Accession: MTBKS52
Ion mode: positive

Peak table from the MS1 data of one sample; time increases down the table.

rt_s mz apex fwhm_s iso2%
829 101.511 1.3e1 4 -
830 111.974 1.0e1 4 -
830 141.986 4.4e1 3 -
830 539.183 1.0e1 11 -
831 340.360 2.9e1 5 -
831 142.988 2.1e1 6 -
832 137.965 1.2e1 11 -
832 223.993 2.4e1 22 -
832 505.263 2.2e1 4 -
833 311.261 4.4e1 13 -
833 165.988 2.1e1 8 -
833 101.508 1.1e1 9 -
833 114.016 1.0e1 4 -
833 102.125 1.2e1 4 -
834 110.019 2.9e1 24 -
834 186.983 3.4e1 4 -
834 158.963 1.8e1 3 -
834 144.985 1.2e1 5 -
835 141.988 3.9e1 6 -
835 284.910 2.0e1 8 -
835 101.011 1.1e1 5 -
835 182.969 3.6e1 4 -
836 619.448 1.0e1 3 -
837 101.008 1.4e1 9 -
837 241.884 2.6e1 5 -
837 125.971 1.2e1 5 -
837 286.911 1.1e1 4 -
838 141.984 4.0e1 5 -
838 245.887 2.4e1 9 -
838 399.309 1.4e1 6 -
839 145.958 2.9e1 37 -
839 241.888 2.3e1 9 -
839 505.259 1.3e1 3 -
840 101.966 9.4e0 9 -
840 156.989 1.5e1 5 -
840 100.959 1.2e1 4 -
841 115.967 3.3e1 51 -
841 355.286 9.1e0 4 -
842 101.074 1.3e1 3 -
842 285.918 1.1e1 5 -
843 286.908 1.1e1 6 -
843 156.993 1.2e1 5 -
843 578.566 9.1e0 3 -
844 113.965 1.7e1 25 -
844 137.966 1.1e1 12 -
844 113.018 3.7e1 6 -
844 158.967 2.1e1 5 -
844 114.018 1.0e1 10 -
846 156.997 1.4e1 5 -
846 186.983 3.9e1 10 -
846 245.879 2.8e1 7 -
846 141.958 2.1e1 4 -
846 138.978 1.1e1 4 -
847 223.991 2.1e1 17 -
847 165.990 2.1e1 4 -
848 284.916 2.2e1 8 -
848 142.990 2.0e1 6 -
848 158.961 1.5e1 7 -
849 443.336 1.4e1 5 -
850 355.280 1.4e1 6 -
851 137.976 1.1e1 4 -
851 100.958 1.1e1 5 -
852 158.965 1.7e1 4 -
852 256.915 1.5e1 6 -
852 550.530 1.4e1 6 -
852 291.889 1.3e1 12 -
852 128.953 1.0e1 4 -
853 279.233 1.4e1 4 -
853 101.071 2.1e1 12 -
854 604.587 1.1e1 5 -
854 614.564 9.1e0 3 -
854 443.333 2.1e1 7 -
854 286.915 1.9e1 4 -
855 115.963 3.2e1 5 -
855 733.450 1.6e1 8 -
855 101.009 1.1e1 14 -
856 145.958 3.1e1 9 -
857 245.882 2.6e1 5 -
857 531.402 2.3e1 7 -
857 633.413 1.8e1 6 -
857 138.980 1.1e1 5 -
858 165.995 1.5e1 7 -
858 711.464 1.3e1 7 -
858 604.575 1.1e1 3 -
859 145.960 2.4e1 6 -
859 125.970 1.7e1 2 -
859 153.956 1.0e1 4 -
859 144.985 1.0e1 3 -
859 284.910 2.7e1 11 -
860 505.242 1.6e1 5 -
860 355.280 1.6e1 6 -
861 295.881 9.2e0 6 -
862 564.563 1.1e1 5 -
863 141.986 4.8e1 8 -
863 156.989 1.5e1 12 -
863 137.966 1.2e1 13 -
863 447.252 3.4e1 15 -
863 145.955 3.2e1 5 -
864 566.580 1.0e1 4 -
864 245.880 1.6e1 4 -
864 480.452 1.2e1 6 -
864 506.472 9.5e0 3 -
866 144.983 1.3e1 6 -
866 550.544 9.1e0 4 -
866 311.255 1.4e1 4 -
867 443.341 2.7e1 6 -
867 604.578 1.6e1 7 -
867 158.963 1.3e1 5 -
867 223.991 2.4e1 10 -
867 156.995 1.2e1 5 -
868 540.546 1.1e1 5 -
868 592.588 1.9e1 6 -
868 101.507 1.4e1 36 -
868 632.613 9.1e0 6 -
868 539.183 9.1e0 4 -
869 355.289 2.0e1 8 -
869 138.979 1.2e1 3 -
869 494.458 1.1e1 3 -
870 505.255 1.7e1 3 -
870 548.501 1.1e1 3 -
870 487.363 9.4e0 4 -
870 536.520 1.0e1 6 -
870 620.623 1.0e1 6 -
871 465.266 2.6e1 9 -
871 286.904 2.1e1 4 -
871 256.919 1.3e1 7 -
871 399.306 1.3e1 5 -
871 141.984 5.0e1 5 -
871 101.511 1.4e1 5 -
871 313.911 1.0e1 4 -
871 101.007 9.1e0 6 -
871 644.613 9.1e0 5 -
872 606.589 1.2e1 7 -
872 182.968 3.9e1 6 -
872 142.991 2.3e1 21 -
872 520.494 1.0e1 10 -
873 576.554 1.9e1 6 -
873 590.569 1.4e1 5 -
873 125.973 1.0e1 5 -
873 443.336 9.1e0 3 -
873 144.990 1.2e1 5 -
873 311.262 1.1e1 4 -
874 480.459 1.5e1 8 -
874 156.993 1.3e1 3 -
874 521.493 9.1e0 3 -
874 101.071 2.5e1 7 -
874 562.536 1.3e1 7 -
874 715.204 1.0e1 4 -
875 245.881 2.7e1 3 -
875 524.535 1.3e1 4 -
875 610.615 9.7e0 4 -
875 241.887 2.3e1 14 -
875 552.541 1.2e1 3 -
875 154.975 9.1e0 6 -
876 582.601 1.4e1 5 -
876 630.592 9.5e0 5 -
877 508.486 1.5e1 6 -
877 566.557 1.8e1 5 -
877 594.602 1.6e1 5 -
877 480.465 1.2e1 4 -
877 258.911 1.0e1 6 -
877 215.889 9.9e0 3 -
878 508.486 1.5e1 6 -
878 927.247 1.3e1 5 -
878 540.549 1.1e1 5 -
878 182.961 3.5e1 9 -
878 145.959 2.7e1 8 -
878 223.988 2.3e1 12 -
878 165.989 2.0e1 4 -
878 534.515 1.6e1 4 -
878 580.576 1.2e1 3 -
879 144.984 1.5e1 4 -
879 137.967 1.5e1 4 -
879 117.964 1.5e1 3 -
879 244.891 1.4e1 6 -
879 610.621 1.3e1 5 -
879 494.477 1.4e1 9 -
879 468.452 1.2e1 8 -
879 674.668 1.1e1 4 -
879 464.425 1.1e1 5 -
879 246.882 9.1e0 5 -
880 550.532 1.5e1 3 -
880 145.954 2.9e1 8 -
880 101.069 2.5e1 5 -
880 604.575 1.5e1 3 -
880 156.991 1.4e1 6 -
880 539.192 1.3e1 7 -
880 138.975 1.1e1 8 -
880 443.343 1.0e1 5 -
880 624.647 1.0e1 5 -
881 637.302 3.6e1 6 -
881 466.414 1.9e1 5 -
881 631.599 1.0e1 3 -
881 284.913 3.2e1 6 -
881 313.274 2.9e1 7 -
881 115.966 2.5e1 9 -
881 510.514 1.1e1 3 -
881 448.259 1.0e1 6 -
882 186.984 3.6e1 5 -
882 142.996 2.4e1 5 -
882 659.285 1.9e1 3 -
882 291.888 1.2e1 5 -
882 637.312 4.6e1 6 -
882 182.966 3.3e1 6 -
882 256.266 2.7e1 8 -
882 637.641 1.3e1 3 -
883 548.526 1.8e1 4 -
883 508.495 1.8e1 4 -
883 101.011 1.4e1 5 -
883 616.580 1.4e1 5 -
883 638.674 1.2e1 6 -
883 138.981 1.0e1 5 -
884 636.624 1.2e1 5 -
884 644.604 1.0e1 7 -
884 245.882 3.2e1 8 -
884 550.537 1.8e1 6 -
884 634.627 1.7e1 4 -
884 602.561 1.5e1 6 -
884 538.533 1.5e1 3 -
885 610.632 1.5e1 6 -
885 540.545 1.4e1 5 -
885 618.598 1.5e1 16 -
886 576.548 1.8e1 12 -
886 632.592 1.6e1 6 -
886 498.511 1.2e1 6 -
886 649.650 9.1e0 7 -
886 284.914 3.7e1 6 -
886 686.657 1.2e1 5 -
887 552.555 2.1e1 8 -
887 621.631 1.2e1 5 -
887 715.205 1.0e1 3 -
887 165.992 2.5e1 12 -
887 100.958 9.7e0 5 -
887 293.881 9.1e0 4 -
888 447.251 2.1e1 15 -
888 548.510 1.8e1 8 -
888 507.487 1.0e1 5 -
888 399.317 1.0e1 5 -
888 590.562 1.8e1 5 -
888 524.518 1.8e1 13 -
888 632.614 1.8e1 5 -
888 504.457 1.6e1 4 -
888 539.186 1.3e1 4 -
888 258.905 1.0e1 3 -
888 537.539 1.0e1 4 -
889 580.578 2.6e1 10 -
889 508.486 2.2e1 5 -
889 582.597 2.0e1 4 -
889 244.888 1.9e1 5 -
889 568.592 1.3e1 5 -
889 185.990 1.1e1 17 -
889 115.968 3.2e1 4 -
889 145.961 2.6e1 6 -
889 536.522 2.2e1 12 -
889 141.956 2.2e1 4 -
889 369.263 1.6e1 4 -
889 117.963 1.3e1 6 -
889 589.567 1.2e1 6 -
890 614.567 1.4e1 9 -
890 443.327 1.3e1 4 -
890 518.462 1.2e1 3 -
890 291.895 1.1e1 8 -
890 534.502 2.5e1 13 -
890 658.617 1.2e1 3 -
890 285.912 1.0e1 5 -
891 241.886 2.5e1 7 -
891 590.573 2.3e1 4 -
891 633.634 1.0e1 6 -
891 240.893 9.1e0 7 -
891 286.914 2.0e1 5 -
891 602.567 1.6e1 5 -
891 113.963 1.2e1 10 -
891 102.129 1.1e1 15 -
891 541.194 1.1e1 7 -
892 592.583 2.7e1 6 -
892 506.472 2.2e1 11 -
892 537.525 1.9e1 7 -
892 622.625 2.1e1 5 -
892 554.559 2.0e1 3 -
892 508.498 1.7e1 3 -
892 117.959 1.5e1 4 -
892 596.619 1.4e1 4 -
892 558.496 1.4e1 4 -
892 642.601 1.4e1 5 -
892 469.465 1.2e1 4 -
892 509.488 1.2e1 9 -
892 112.968 1.0e1 3 -
892 735.487 1.0e1 5 -
892 591.566 9.1e0 6 -
893 510.503 2.8e1 3 -
893 607.611 1.3e1 4 -
893 282.281 3.2e1 7 -
893 313.273 1.9e1 5 -
893 113.523 1.2e1 5 -
893 149.025 1.0e1 7 -
893 535.507 9.1e0 3 -
894 518.474 1.7e1 8 -
894 660.636 1.5e1 7 -
894 158.962 1.2e1 4 -
894 457.304 1.2e1 10 -
894 594.594 2.3e1 4 -
894 484.477 1.2e1 5 -
894 686.498 1.1e1 5 -
894 605.592 1.0e1 2 -
895 538.523 2.3e1 4 -
895 576.554 1.9e1 4 -
895 466.434 1.8e1 5 -
895 647.432 1.7e1 3 -
895 453.782 3.1e1 4 -
895 241.884 2.6e1 7 -
895 465.253 2.3e1 4 -
895 554.570 2.2e1 3 -
895 526.522 2.2e1 6 -
895 616.579 1.8e1 4 -
895 579.567 1.7e1 4 -
895 662.647 1.5e1 7 -
895 514.535 1.2e1 6 -
896 564.547 2.6e1 7 -
896 646.621 2.1e1 6 -
896 618.586 2.0e1 8 -
896 672.638 1.3e1 7 -
896 609.618 1.1e1 5 -
896 495.474 1.0e1 5 -
897 284.910 4.5e1 6 -
897 560.518 1.6e1 3 -
897 244.892 1.6e1 5 -
897 521.484 1.4e1 3 -
897 572.502 1.4e1 4 -
897 574.539 1.4e1 3 -
897 478.434 1.3e1 5 -
897 273.171 1.3e1 6 -
897 313.903 1.2e1 3 -
897 551.551 1.1e1 5 -
897 109.518 9.1e0 3 -
898 649.655 1.1e1 7 -
898 547.499 9.1e0 4 -
898 620.621 2.9e1 6 -
898 562.533 2.0e1 8 -
898 674.660 1.8e1 6 -
898 581.600 1.5e1 3 -
898 567.564 1.4e1 3 -
898 549.524 1.1e1 4 -
899 550.527 2.1e1 6 -
899 598.454 1.6e1 4 -
899 313.909 1.5e1 7 -
899 570.597 9.4e0 4 -
899 546.504 2.4e1 13 -
899 664.675 1.6e1 5 -
899 618.605 1.5e1 4 -
899 651.660 1.1e1 6 -
900 506.478 2.5e1 6 -
900 590.560 2.1e1 6 -
900 146.980 2.0e1 5 -
900 607.604 1.8e1 4 -
900 313.269 1.8e1 6 -
900 447.258 1.6e1 5 -
900 675.689 1.2e1 9 -
900 117.960 2.4e1 5 -
900 536.516 2.3e1 6 -
900 482.478 2.2e1 17 -
900 492.462 1.4e1 8 -
900 525.517 1.0e1 3 -
901 592.579 3.2e1 4 -
901 505.257 3.0e1 12 -
901 241.887 3.0e1 3 -
901 510.514 2.7e1 4 -
901 578.569 2.6e1 3 -
901 648.639 2.3e1 10 -
901 610.641 2.1e1 14 -
901 504.459 1.3e1 6 -
901 577.559 1.2e1 5 -
901 112.089 1.1e1 5 -
901 113.515 1.0e1 4 -
901 295.887 1.0e1 8 -
901 142.991 4.6e1 12 -
901 566.570 2.9e1 13 -
901 630.593 2.1e1 6 -
901 644.614 1.8e1 8 -
901 541.196 1.5e1 7 -
901 530.476 1.2e1 5 -
901 621.603 1.2e1 3 -
902 594.594 3.3e1 11 -
902 580.577 3.1e1 4 -
902 610.621 2.3e1 6 -
902 672.643 1.6e1 4 -
902 537.523 1.5e1 5 -
902 103.955 1.4e1 4 -
902 633.625 1.3e1 7 -
902 182.191 1.1e1 5 -
902 538.529 3.0e1 4 -
902 576.551 2.3e1 6 -
902 507.270 2.0e1 7 -
902 715.208 1.4e1 8 -
902 102.130 1.2e1 3 -
902 637.654 1.1e1 4 -
903 337.167 2.0e1 6 -
903 676.664 1.9e1 6 -
903 678.694 1.8e1 7 -
903 609.616 1.8e1 3 -
903 158.965 1.7e1 3 -
